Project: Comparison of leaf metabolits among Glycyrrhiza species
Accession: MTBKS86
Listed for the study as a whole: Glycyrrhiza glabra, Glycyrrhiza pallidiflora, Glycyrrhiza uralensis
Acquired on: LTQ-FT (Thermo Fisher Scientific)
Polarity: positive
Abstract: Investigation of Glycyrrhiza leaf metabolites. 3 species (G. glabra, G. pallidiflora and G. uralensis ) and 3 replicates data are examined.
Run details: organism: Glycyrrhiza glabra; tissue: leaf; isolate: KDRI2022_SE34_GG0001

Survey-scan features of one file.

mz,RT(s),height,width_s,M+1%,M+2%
299.089,2557,3.6e4,10,-,-
849.386,2557,3.2e4,7,-,-
416.215,2557,2.5e4,13,-,-
299.085,2559,5.4e4,13,23,-
212.598,2559,3.5e4,7,-,-
212.600,2559,2.8e4,9,-,-
399.217,2560,8.5e4,9,27,-
456.238,2560,3.6e4,6,-,-
416.243,2560,3.3e4,8,-,-
382.207,2562,5.3e4,8,-,-
458.253,2562,5.1e4,7,-,-
923.480,2562,3.0e4,14,-,-
923.501,2563,1.4e5,10,52,9
435.178,2563,9.3e4,9,-,-
325.143,2563,6.5e4,9,-,-
441.226,2563,3.6e4,7,-,-
945.482,2563,3.3e4,7,41,-
455.207,2563,3.0e4,9,-,-
923.446,2563,2.8e4,7,72,-
258.080,2565,1.3e5,4,29,-
299.092,2565,9.0e4,5,-,-
761.406,2565,8.6e4,7,-,-
381.202,2565,8.1e4,8,-,-
779.420,2565,6.7e4,18,-,-
383.149,2565,4.3e4,9,-,-
439.212,2565,3.0e4,11,-,-
761.391,2565,2.8e4,7,-,-
307.133,2565,2.7e4,5,-,-
257.072,2566,5.2e4,11,-,-
403.188,2566,4.0e4,10,-,-
637.280,2566,3.5e4,8,-,-
779.405,2566,3.0e4,8,-,-
527.204,2567,5.0e4,6,-,-
259.087,2567,4.9e4,6,-,-
325.144,2567,4.7e4,5,-,-
911.498,2567,4.4e4,13,46,-
329.172,2567,4.1e4,12,-,-
376.038,2568,1.4e5,40,-,-
463.195,2568,8.3e4,13,22,-
430.222,2568,7.7e4,9,-,-
463.204,2568,7.4e4,15,-,-
610.285,2568,7.1e4,21,-,-
430.259,2568,6.8e4,8,25,-
235.181,2568,5.2e4,30,-,-
435.214,2568,4.8e4,9,-,-
273.112,2568,4.7e4,11,-,-
298.104,2568,4.2e4,7,-,-
1039.545,2568,3.1e4,14,-,-
435.165,2568,2.9e4,18,-,-
458.240,2568,2.9e4,13,-,-
299.055,2570,6.6e4,9,-,-
397.127,2570,5.0e4,15,-,-
395.222,2570,3.5e4,14,-,-
298.101,2571,4.2e4,11,-,-
371.113,2572,8.9e4,6,-,-
337.106,2572,5.9e4,4,-,-
441.227,2572,5.3e4,10,-,-
333.203,2572,4.5e4,5,-,-
431.226,2572,3.1e4,15,-,-
505.256,2572,2.8e4,11,-,-
353.102,2573,6.5e4,11,-,-
653.275,2575,8.7e4,10,42,-
397.118,2575,7.5e4,8,-,-
433.199,2575,4.9e4,9,-,-
428.243,2575,3.6e4,7,-,-
430.222,2576,7.6e4,8,-,-
1125.685,2576,4.0e4,17,-,-
539.574,2576,3.6e4,28,-,-
1123.646,2576,3.1e4,5,60,-
443.259,2577,1.3e5,12,-,-
421.162,2577,1.2e5,6,-,-
341.130,2577,1.1e5,8,-,-
441.191,2577,8.6e4,6,-,-
463.188,2577,4.2e4,4,-,-
463.173,2577,3.9e4,10,-,-
1123.596,2577,2.8e4,8,77,-
408.224,2578,5.5e4,4,-,-
308.001,2578,5.1e4,17,-,-
442.233,2580,2.5e4,8,-,-
1033.507,2581,5.6e4,14,-,-
447.210,2582,8.4e4,28,-,-
406.706,2582,5.5e4,7,-,-
867.471,2582,5.0e4,13,27,-
871.423,2582,2.9e4,12,74,-
307.994,2582,2.6e4,7,-,-
309.149,2584,1.4e5,13,30,-
871.441,2584,1.2e5,13,-,-
407.218,2584,1.0e5,10,-,-
765.325,2584,9.1e4,8,29,-
831.448,2584,8.4e4,8,47,-
351.151,2584,6.3e4,10,21,-
747.354,2584,6.2e4,8,-,-
411.216,2584,5.5e4,7,-,-
757.337,2584,4.8e4,7,-,-
701.311,2584,4.4e4,7,-,-
683.286,2584,4.3e4,10,-,-
406.714,2584,3.8e4,7,-,-
309.142,2584,3.6e4,13,-,-
757.360,2584,3.5e4,7,36,-
871.391,2584,3.4e4,12,74,-
